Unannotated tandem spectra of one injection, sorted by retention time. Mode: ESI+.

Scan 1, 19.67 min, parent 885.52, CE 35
866.54 100
867.51 43
868.59 10

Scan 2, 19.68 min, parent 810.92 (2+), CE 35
665.88 11
666.51 10
680.12 52
681.11 16
722.65 16
727.77 6
736.67 100
737.63 18
788.15 15
793.64 6
1065.49 8
1066.52 7
1164.60 18
1165.61 10
1221.63 10

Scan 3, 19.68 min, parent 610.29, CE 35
195.17 12
224.21 4
236.23 10
365.31 12
366.34 5
368.33 9
395.39 5
396.55 7
397.30 97
398.30 23
399.29 5
436.21 12
448.29 100
449.30 23
577.39 25
578.34 9
592.36 4

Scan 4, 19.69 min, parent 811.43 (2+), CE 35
666.12 18
667.04 4
680.10 59
681.11 13
722.65 17
723.50 5
727.81 7
736.64 100
737.54 27
787.90 11
788.51 8
793.72 6
994.43 5
1065.58 8
1066.64 5
1164.57 21
1165.54 11
1221.61 11
1222.62 7

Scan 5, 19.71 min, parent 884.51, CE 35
852.42 8
866.52 100
867.55 35

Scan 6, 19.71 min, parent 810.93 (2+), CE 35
456.27 4
665.89 7
666.59 15
680.05 58
681.03 9
722.73 13
727.50 5
728.29 6
736.62 100
737.56 25
787.88 9
788.63 11
793.07 10
994.42 4
1065.57 6
1066.68 4
1164.61 20
1165.64 13
1221.64 8
1222.69 6

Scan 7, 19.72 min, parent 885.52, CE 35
852.33 8
853.30 5
866.50 100
867.57 50
868.59 7

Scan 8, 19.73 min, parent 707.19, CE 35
323.12 33
341.25 14
469.02 4
497.12 16
515.02 100
516.04 5

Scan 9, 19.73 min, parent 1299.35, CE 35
431.14 5
655.29 16
683.14 100
684.28 19
844.97 14
1137.01 34
1138.06 7

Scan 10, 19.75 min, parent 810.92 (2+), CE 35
665.92 12
666.52 11
679.83 40
680.59 34
681.46 5
722.67 17
727.79 6
736.65 100
737.57 22
788.08 16
793.19 6
994.46 4
1065.52 10
1164.70 18
1165.66 10
1166.80 4
1221.52 10
1222.66 7

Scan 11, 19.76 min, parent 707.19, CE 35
323.07 30
341.17 10
497.10 16
514.96 100

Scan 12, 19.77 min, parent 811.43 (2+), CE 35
666.19 15
680.15 43
681.02 13
722.75 14
728.22 4
736.62 100
737.62 23
788.05 13
793.65 4
994.54 5
1065.58 7
1164.54 18
1165.69 10
1221.52 7

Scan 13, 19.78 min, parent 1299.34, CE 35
431.24 9
623.28 4
655.17 12
683.13 100
684.19 22
845.03 15
846.19 4
1137.07 28
1138.16 10

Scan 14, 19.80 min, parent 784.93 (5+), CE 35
762.59 20
763.76 11
769.46 11
920.71 15
925.09 14
934.30 17
935.00 12
935.76 17
940.40 14
941.66 12
942.68 13
944.54 24
945.93 22
948.65 68
949.57 34
951.39 13
952.53 39
953.39 100
954.33 18
955.40 19
959.27 19
959.90 35

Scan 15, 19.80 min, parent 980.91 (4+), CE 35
916.11 55
935.94 56
944.26 54
945.07 100
948.00 69
948.96 53
951.45 50
952.36 100
953.31 76
954.21 49
956.09 56
959.06 43
961.43 80
965.89 74
1177.13 76
1218.79 79
1220.17 49
1246.59 46
1262.42 77
1264.64 75
1270.30 69
1271.18 87

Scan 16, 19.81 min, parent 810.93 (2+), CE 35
666.11 17
679.82 35
680.57 29
681.47 5
722.65 19
727.54 4
736.64 100
737.56 20
787.90 9
788.59 10
793.29 9
994.48 5
1065.60 7
1066.62 6
1164.61 20
1165.64 11
1166.56 5
1221.53 7
1222.61 5

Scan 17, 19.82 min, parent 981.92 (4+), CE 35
935.64 51
940.40 62
944.69 68
945.61 48
951.57 74
954.96 43
959.08 48
961.29 48
962.48 45
965.43 51
966.24 78
1171.08 64
1176.47 69
1214.35 42
1219.21 100
1231.72 59
1247.19 58
1254.00 42
1255.50 77
1265.16 70
1269.63 47
1270.39 83

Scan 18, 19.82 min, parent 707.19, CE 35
323.26 36
341.11 10
469.07 6
497.08 21
514.47 6
515.09 100
516.09 7

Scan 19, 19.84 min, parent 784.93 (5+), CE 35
762.50 10
772.84 16
910.69 10
921.03 11
925.17 28
930.91 21
934.52 15
935.54 30
940.90 11
942.05 11
944.28 25
945.25 12
946.45 26
948.49 58
949.26 41
951.60 14
952.53 29
953.27 100
953.96 45
955.15 17
959.44 31
960.38 20

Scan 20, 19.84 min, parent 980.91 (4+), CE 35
936.21 44
944.65 29
945.72 25
946.93 26
947.91 35
951.36 100
952.34 33
953.24 55
957.02 40
961.62 28
963.61 25
966.30 30
1170.85 28
1176.45 44
1202.23 37
1219.44 27
1231.88 32
1262.28 26
1264.15 41
1265.32 38
1269.97 75
1271.07 47

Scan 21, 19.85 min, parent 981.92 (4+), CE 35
939.74 32
944.64 43
947.49 40
951.75 74
952.82 36
953.57 44
959.07 33
961.42 41
963.28 35
966.04 66
1170.69 39
1176.49 100
1177.41 41
1219.43 53
1222.44 31
1241.41 32
1246.32 40
1247.13 56
1261.90 45
1263.02 29
1265.02 38
1270.45 99

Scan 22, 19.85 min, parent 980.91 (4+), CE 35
923.10 27
942.96 28
945.54 22
947.02 24
952.20 31
953.36 22
955.12 23
956.51 25
959.07 28
1176.56 48
1213.74 31
1226.81 28
1241.66 24
1246.49 23
1247.50 37
1249.81 35
1256.26 23
1262.12 30
1264.91 46
1265.96 24
1270.20 100
1271.34 29

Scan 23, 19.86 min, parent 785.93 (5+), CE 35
763.41 11
767.44 12
769.55 11
770.59 9
772.65 13
920.64 9
925.72 11
931.06 8
935.47 18
939.28 9
944.50 20
946.26 9
948.04 8
948.69 38
949.52 35
951.22 11
952.38 17
953.18 100
953.95 24
954.98 12
955.84 10
959.73 38

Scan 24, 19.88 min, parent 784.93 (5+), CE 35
755.73 8
762.70 7
763.77 8
764.92 7
768.88 12
770.65 7
925.04 19
930.84 7
934.93 13
935.84 8
937.37 7
939.43 11
942.06 14
944.20 12
945.23 20
948.52 33
949.36 33
951.41 12
953.11 100
953.97 22
959.54 21
960.50 8

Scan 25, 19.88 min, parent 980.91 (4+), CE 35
923.12 45
936.03 29
940.23 28
948.70 26
950.85 27
952.00 100
953.08 73
954.67 34
959.93 39
961.87 27
963.35 35
965.89 87
1176.83 29
1220.36 25
1228.29 44
1246.49 30
1256.13 32
1258.56 25
1263.83 38
1264.68 38
1265.29 30
1270.38 77

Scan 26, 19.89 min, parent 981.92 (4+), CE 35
944.57 69
946.78 73
947.79 57
951.25 59
952.05 94
953.07 74
955.86 57
962.90 64
963.76 55
965.59 64
1171.03 49
1176.09 90
1176.91 81
1219.76 55
1241.20 56
1246.42 53
1247.26 95
1261.72 57
1262.52 57
1264.91 72
1270.22 100
1271.07 94

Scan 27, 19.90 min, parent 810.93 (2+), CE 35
666.14 32
667.11 7
680.15 100
680.94 14
681.56 8
722.40 16
723.16 17
727.83 7
736.37 88
737.09 100
738.06 9
788.15 23
789.00 6
792.74 6
793.58 8
994.58 6
1065.60 15
1066.62 9
1164.58 31
1165.62 20
1221.61 13
1222.55 10

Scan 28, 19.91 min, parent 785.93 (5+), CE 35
762.09 12
763.35 16
767.32 11
772.56 11
921.03 14
925.32 18
930.88 14
935.00 10
935.65 18
938.72 11
939.88 12
941.74 12
943.75 10
944.70 19
945.82 18
948.70 55
949.58 21
952.15 22
953.19 100
953.98 35
955.26 17
959.81 30

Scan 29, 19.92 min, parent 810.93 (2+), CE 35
665.86 20
666.46 12
680.10 100
681.04 13
722.69 24
728.31 5
736.36 100
737.09 88
737.98 10
787.95 17
788.73 16
793.13 15
793.99 8
994.43 8
995.69 5
1065.64 16
1066.64 8
1164.63 29
1165.62 22
1166.54 6
1221.56 16
1222.70 7

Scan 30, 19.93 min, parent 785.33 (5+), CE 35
762.59 21
767.43 32
768.72 13
770.80 22
920.63 23
923.69 13
924.77 16
925.52 19
935.70 22
937.31 14
939.45 13
944.17 33
945.15 13
946.02 27
948.61 79
949.42 40
951.42 16
952.72 80
953.49 100
954.29 14
959.34 13
959.97 41

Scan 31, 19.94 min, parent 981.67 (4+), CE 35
886.69 43
938.61 61
944.46 43
947.44 40
951.49 72
952.84 40
953.77 49
955.66 46
958.57 49
963.65 43
965.92 77
1161.60 46
1207.51 63
1220.04 37
1229.74 39
1230.72 36
1241.23 35
1246.57 100
1262.19 38
1265.24 63
1268.48 35
1270.90 50

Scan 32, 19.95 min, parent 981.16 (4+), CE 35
913.07 69
941.49 48
947.73 46
948.52 66
951.50 45
959.20 56
963.04 82
966.84 57
1170.62 85
1176.51 76
1207.90 60
1219.15 73
1220.45 86
1246.84 100
1247.97 87
1253.57 51
1255.90 88
1258.19 65
1260.25 84
1262.28 51
1270.46 78
1271.36 61

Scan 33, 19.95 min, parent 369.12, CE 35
145.13 5
177.07 100

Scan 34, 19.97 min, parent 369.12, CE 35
145.05 5
177.11 100

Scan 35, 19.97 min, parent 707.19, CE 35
323.22 32
341.07 13
469.06 5
497.14 16
514.98 100

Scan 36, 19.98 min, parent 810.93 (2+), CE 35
666.10 21
679.91 29
680.56 31
722.71 21
727.69 8
736.63 100
737.61 20
788.18 18
793.14 9
1065.54 8
1066.44 5
1164.59 18
1165.53 15
1166.63 4
1221.58 10
1222.71 5

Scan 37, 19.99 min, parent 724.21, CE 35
514.88 100
706.26 7
706.92 69

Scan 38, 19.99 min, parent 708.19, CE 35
323.09 26
324.28 6
341.12 12
469.09 5
497.13 14
515.00 100
515.98 21

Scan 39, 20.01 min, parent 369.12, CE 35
145.10 5
177.09 100

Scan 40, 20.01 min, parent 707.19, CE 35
323.16 29
341.21 15
469.06 5
497.08 15
515.01 100
516.07 4

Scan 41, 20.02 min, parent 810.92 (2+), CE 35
665.84 12
666.64 10
679.80 40
680.58 34
722.65 15
728.20 5
736.63 100
737.55 18
787.86 13
788.56 11
793.47 9
994.67 6
1065.52 9
1066.59 6
1164.60 25
1165.68 10
1221.66 12
1222.75 7

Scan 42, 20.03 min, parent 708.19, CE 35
323.20 23
324.17 5
341.15 11
468.99 6
497.19 13
514.96 100
515.98 16

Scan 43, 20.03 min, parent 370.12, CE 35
177.11 100
178.10 10

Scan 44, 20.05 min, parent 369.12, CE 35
145.10 5
177.08 100

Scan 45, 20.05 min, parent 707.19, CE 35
323.16 29
341.16 12
469.04 5
497.05 14
514.99 100
515.93 4

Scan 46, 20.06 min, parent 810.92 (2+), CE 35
666.08 19
667.16 8
680.09 62
681.08 15
722.51 16
723.30 4
727.62 5
736.64 100
737.51 24
788.10 18
789.01 6
792.74 4
793.68 11
994.51 7
1065.47 11
1066.45 5
1164.57 24
1165.62 12
1221.58 8
1222.62 7

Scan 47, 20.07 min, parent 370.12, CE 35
177.10 100
178.10 9

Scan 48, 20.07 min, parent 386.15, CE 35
158.15 5
177.03 17
193.17 19
247.35 6
287.74 11
289.89 5
295.03 10
298.45 10
311.03 8
313.37 11
326.76 9
327.43 6
340.50 5
341.32 10
346.15 4
358.17 15
367.29 40
368.46 82
369.15 100
376.12 18
378.31 26

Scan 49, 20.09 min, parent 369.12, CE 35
145.04 6
177.11 100

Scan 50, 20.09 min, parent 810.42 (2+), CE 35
666.13 27
666.99 6
671.19 5
680.07 82
681.12 21
722.62 20
723.43 5
727.75 11
736.41 100
737.10 72
738.01 10
788.12 23
789.03 9
793.37 9
794.20 6
994.54 9
1065.58 10
1066.54 6
1164.60 26
1165.61 17
1221.63 13
1222.73 10

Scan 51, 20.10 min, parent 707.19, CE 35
323.10 30
341.20 12
469.07 5
497.06 16
514.99 100
516.11 5

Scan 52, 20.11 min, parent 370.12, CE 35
177.08 100
178.05 10

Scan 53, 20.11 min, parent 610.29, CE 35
195.11 13
236.28 8
365.24 13
366.36 5
368.20 11
397.24 100
398.27 25
436.17 17
448.26 100
449.39 25
450.34 4
577.31 24
578.34 9

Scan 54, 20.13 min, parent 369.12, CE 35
145.07 5
177.09 100

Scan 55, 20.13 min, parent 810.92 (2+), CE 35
308.26 6
666.09 27
667.10 12
680.15 100
681.12 15
722.64 25
727.67 10
736.38 92
737.00 79
737.64 25
788.18 29
789.16 7
792.81 5
793.56 16
994.58 7
1065.54 12
1066.51 11
1164.61 29
1165.58 20
1166.60 7
1221.62 16
1222.59 10

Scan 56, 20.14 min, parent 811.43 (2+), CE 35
665.90 8
666.66 8
679.84 33
680.58 31
722.41 9
723.06 9
728.15 5
736.69 100
737.59 14
787.88 11
788.58 11
793.22 7
794.02 6
994.46 5
1065.45 9
1164.56 17
1165.59 12
1221.62 8
1222.64 5

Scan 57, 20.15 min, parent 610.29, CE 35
195.13 17
236.26 7
365.37 12
368.31 11
396.51 6
397.24 97
398.26 24
436.27 15
448.20 100
449.33 25
577.31 26
578.33 9

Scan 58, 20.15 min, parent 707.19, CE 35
323.21 26
341.14 8
497.25 20
514.96 100
688.76 7

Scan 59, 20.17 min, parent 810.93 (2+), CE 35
666.15 19
680.13 59
681.10 13
722.40 10
723.03 9
736.67 100
737.55 20
787.93 8
788.60 10
793.25 9
794.09 6
994.53 4
1065.58 9
1066.60 6
1164.60 17
1165.61 12
1166.54 6
1221.63 8
1222.72 8

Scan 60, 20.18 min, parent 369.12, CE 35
145.07 4
177.08 100

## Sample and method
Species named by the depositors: Solanum melongena
MS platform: LTQ-FT (Thermo Fisher Scientific)
Sample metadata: cultivar: Senryounigou; organism: Solanum melongena; tissue: fruit
Project: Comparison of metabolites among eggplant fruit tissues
